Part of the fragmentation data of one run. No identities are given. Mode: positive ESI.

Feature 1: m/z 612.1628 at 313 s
strong (>30%): 612.162 355.069 297.083 281.050
medium (5-30%): 595.136 373.079 371.102 299.062 223.064 207.032

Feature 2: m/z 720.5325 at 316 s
strong (>30%): 621.347
medium (5-30%): 720.531

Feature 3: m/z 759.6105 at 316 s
strong (>30%): 701.559
medium (5-30%): 759.603 184.073

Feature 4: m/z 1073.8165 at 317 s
strong (>30%): 1073.818 723.542
medium (5-30%): 664.467
weak (<5%): 724.550 540.475

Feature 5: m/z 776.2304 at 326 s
strong (>30%): 776.231 445.121 429.089 371.102 355.071
medium (5-30%): 741.195 503.107 341.018 297.083 281.052

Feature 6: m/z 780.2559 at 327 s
strong (>30%): 184.073
medium (5-30%): 745.189 447.118 431.087 374.099 373.099 372.102 358.067 357.068 356.069

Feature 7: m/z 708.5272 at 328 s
strong (>30%): 708.531
medium (5-30%): 678.992 506.491 488.486
weak (<5%): 691.387 669.971 649.491 280.265 184.069 88.112

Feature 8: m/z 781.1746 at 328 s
strong (>30%): 184.073
medium (5-30%): 185.075
weak (<5%): 746.196 374.100 357.072

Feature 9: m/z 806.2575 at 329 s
strong (>30%): 806.262 184.073
medium (5-30%): 661.466 650.441 621.435 606.411 537.343 185.075
weak (<5%): 747.502 711.544

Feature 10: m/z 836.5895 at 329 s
strong (>30%): 836.588 778.535
medium (5-30%): 651.531 184.073

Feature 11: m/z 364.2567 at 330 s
strong (>30%): 364.258 355.254
medium (5-30%): 329.254 281.160 250.247 222.013 162.956 162.943
weak (<5%): 118.923 84.083

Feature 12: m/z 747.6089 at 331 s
strong (>30%): 747.599 689.559 184.072
weak (<5%): 729.586

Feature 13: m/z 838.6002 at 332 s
strong (>30%): 838.590 780.551
medium (5-30%): 184.072

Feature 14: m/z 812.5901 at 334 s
strong (>30%): 812.593 754.536
medium (5-30%): 184.073

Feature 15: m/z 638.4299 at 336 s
strong (>30%): 638.427 621.312
medium (5-30%): 565.245 509.190 279.116 88.113
weak (<5%): 551.337 335.180 88.075

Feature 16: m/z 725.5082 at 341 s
strong (>30%): 666.485 542.491

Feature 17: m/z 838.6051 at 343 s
strong (>30%): 780.553
medium (5-30%): 838.605 184.073

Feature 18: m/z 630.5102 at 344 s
strong (>30%): 630.513 531.405
medium (5-30%): 613.523 595.516 521.497 493.496 475.488 345.211 100.113
weak (<5%): 577.520

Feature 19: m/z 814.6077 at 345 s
strong (>30%): 756.553
medium (5-30%): 814.604 184.072

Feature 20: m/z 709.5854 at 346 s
strong (>30%): 709.581
medium (5-30%): 650.508 526.515
weak (<5%): 703.571 520.501 496.496 184.076

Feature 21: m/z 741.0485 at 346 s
strong (>30%): 741.052 725.559 703.571 666.491 184.073
medium (5-30%): 725.518 719.459 666.467 595.462 542.491

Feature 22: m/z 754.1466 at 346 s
strong (>30%): 727.559 726.557 725.540 705.569 704.568 703.585 667.488 184.074
medium (5-30%): 725.576 620.478

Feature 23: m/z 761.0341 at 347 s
strong (>30%): 761.037
medium (5-30%): 703.573 597.503 184.073
weak (<5%): 731.494 682.436 632.911 524.321 478.324 186.080

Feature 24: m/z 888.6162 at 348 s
strong (>30%): 830.568 628.535
medium (5-30%): 627.537 341.305
weak (<5%): 342.307 184.074

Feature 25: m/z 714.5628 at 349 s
strong (>30%): 703.572 666.479 573.485 184.072
medium (5-30%): 542.489
weak (<5%): 502.499

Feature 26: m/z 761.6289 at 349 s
strong (>30%): 703.572
medium (5-30%): 184.073

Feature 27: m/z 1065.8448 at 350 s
strong (>30%): 1065.837 725.554 703.572
medium (5-30%): 666.478 184.073
weak (<5%): 542.488

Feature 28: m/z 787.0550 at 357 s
strong (>30%): 787.051
medium (5-30%): 184.074
weak (<5%): 768.545 767.547 729.589 623.496 526.327 502.325 186.077 185.076

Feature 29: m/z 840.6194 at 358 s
strong (>30%): 782.568
medium (5-30%): 840.611 184.073

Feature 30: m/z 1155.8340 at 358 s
strong (>30%): 1155.828 751.573
medium (5-30%): 804.550 778.532 752.574 725.554
weak (<5%): 805.551 726.569 719.455 692.494

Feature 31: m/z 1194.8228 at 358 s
strong (>30%): 1194.830
medium (5-30%): 829.539 828.555 805.553 804.552 751.575
weak (<5%): 806.558 802.525 779.546 778.528

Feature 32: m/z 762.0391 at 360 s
strong (>30%): 762.043
medium (5-30%): 184.073
weak (<5%): 703.560 703.457 621.477 599.488 502.331 500.314 478.322 185.072

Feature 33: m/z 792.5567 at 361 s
strong (>30%): 792.554
medium (5-30%): 734.557 733.475 609.486 603.534 184.072
weak (<5%): 780.569 775.548 733.561 651.527

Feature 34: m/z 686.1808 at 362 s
strong (>30%): 686.182 371.101 355.069
medium (5-30%): 429.085 341.019 297.082 281.050 266.998 223.063 207.032

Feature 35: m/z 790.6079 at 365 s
strong (>30%): 732.552
medium (5-30%): 184.073
weak (<5%): 649.515

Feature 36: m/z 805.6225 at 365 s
strong (>30%): 805.619
medium (5-30%): 184.073
weak (<5%): 787.605 782.564 746.478 622.487

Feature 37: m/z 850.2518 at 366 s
strong (>30%): 850.251 371.101 355.070
medium (5-30%): 815.213 503.104 445.120 429.089 341.018 281.051 266.999

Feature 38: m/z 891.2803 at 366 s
strong (>30%): 891.273 808.566 807.571
medium (5-30%): 833.598 820.583 808.600 184.072
weak (<5%): 808.629 808.587 806.585

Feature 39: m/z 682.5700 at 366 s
strong (>30%): 502.495 264.268
medium (5-30%): 520.509 504.513 490.493 282.276 252.265

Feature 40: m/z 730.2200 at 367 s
strong (>30%): 184.073
medium (5-30%): 185.075
weak (<5%): 712.575

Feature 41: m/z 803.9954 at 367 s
strong (>30%): 784.581 783.570 782.564 184.074
medium (5-30%): 784.544 745.473 185.076
weak (<5%): 782.618 744.477 621.489

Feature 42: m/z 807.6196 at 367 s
strong (>30%): 185.076 184.073
medium (5-30%): 804.995 125.000
weak (<5%): 86.098

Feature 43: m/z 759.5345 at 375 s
strong (>30%): 185.075 184.072
medium (5-30%): 757.147 184.961 125.000
weak (<5%): 497.342 496.339 184.856 86.098

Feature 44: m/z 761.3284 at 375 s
strong (>30%): 185.076 184.073
medium (5-30%): 186.077
weak (<5%): 187.080 125.000

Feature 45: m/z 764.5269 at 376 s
strong (>30%): 764.532 623.502 579.534

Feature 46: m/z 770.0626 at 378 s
strong (>30%): 580.538
medium (5-30%): 759.570 758.567 752.552 581.540 579.530 184.073
weak (<5%): 770.057

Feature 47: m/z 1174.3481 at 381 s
strong (>30%): 1174.346 806.563 784.582 780.547 758.568
medium (5-30%): 808.579 807.577 747.483 623.500 184.074

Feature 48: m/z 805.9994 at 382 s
strong (>30%): 786.590 785.588 784.584 184.073
medium (5-30%): 758.565 747.560 747.494 623.508 601.513
weak (<5%): 185.076

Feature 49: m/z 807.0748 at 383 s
strong (>30%): 747.493 623.501 184.073
medium (5-30%): 786.592 784.587 748.501 624.505 601.517
weak (<5%): 785.600 146.982

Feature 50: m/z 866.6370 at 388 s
strong (>30%): 808.583
medium (5-30%): 866.637 184.073
weak (<5%): 767.571

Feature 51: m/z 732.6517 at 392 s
strong (>30%): 185.076 184.073
medium (5-30%): 714.599 125.000
weak (<5%): 730.267

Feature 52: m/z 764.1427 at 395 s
strong (>30%): 705.483 579.534
medium (5-30%): 756.554 623.505 184.074
weak (<5%): 742.582 734.569

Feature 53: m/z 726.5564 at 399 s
strong (>30%): 585.520 365.265 364.263 363.281 362.277 361.273
medium (5-30%): 584.510 486.290 485.285 366.267

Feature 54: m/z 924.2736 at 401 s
strong (>30%): 924.268
medium (5-30%): 889.227 445.119 429.087 371.102 355.072 341.019 281.051
weak (<5%): 503.106 266.998

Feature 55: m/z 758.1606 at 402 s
strong (>30%): 184.073

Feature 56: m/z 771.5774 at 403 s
strong (>30%): 760.584 184.073
medium (5-30%): 723.492 599.499 185.076

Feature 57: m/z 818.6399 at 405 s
strong (>30%): 760.585 184.073

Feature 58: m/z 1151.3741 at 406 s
strong (>30%): 1151.365 782.568 760.590
medium (5-30%): 786.605 783.548 761.594 184.076
weak (<5%): 808.610 808.558 723.477

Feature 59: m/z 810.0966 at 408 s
strong (>30%): 184.073
weak (<5%): 808.010 125.000

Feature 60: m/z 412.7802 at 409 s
strong (>30%): 412.782 319.196
medium (5-30%): 347.227 323.223 321.207

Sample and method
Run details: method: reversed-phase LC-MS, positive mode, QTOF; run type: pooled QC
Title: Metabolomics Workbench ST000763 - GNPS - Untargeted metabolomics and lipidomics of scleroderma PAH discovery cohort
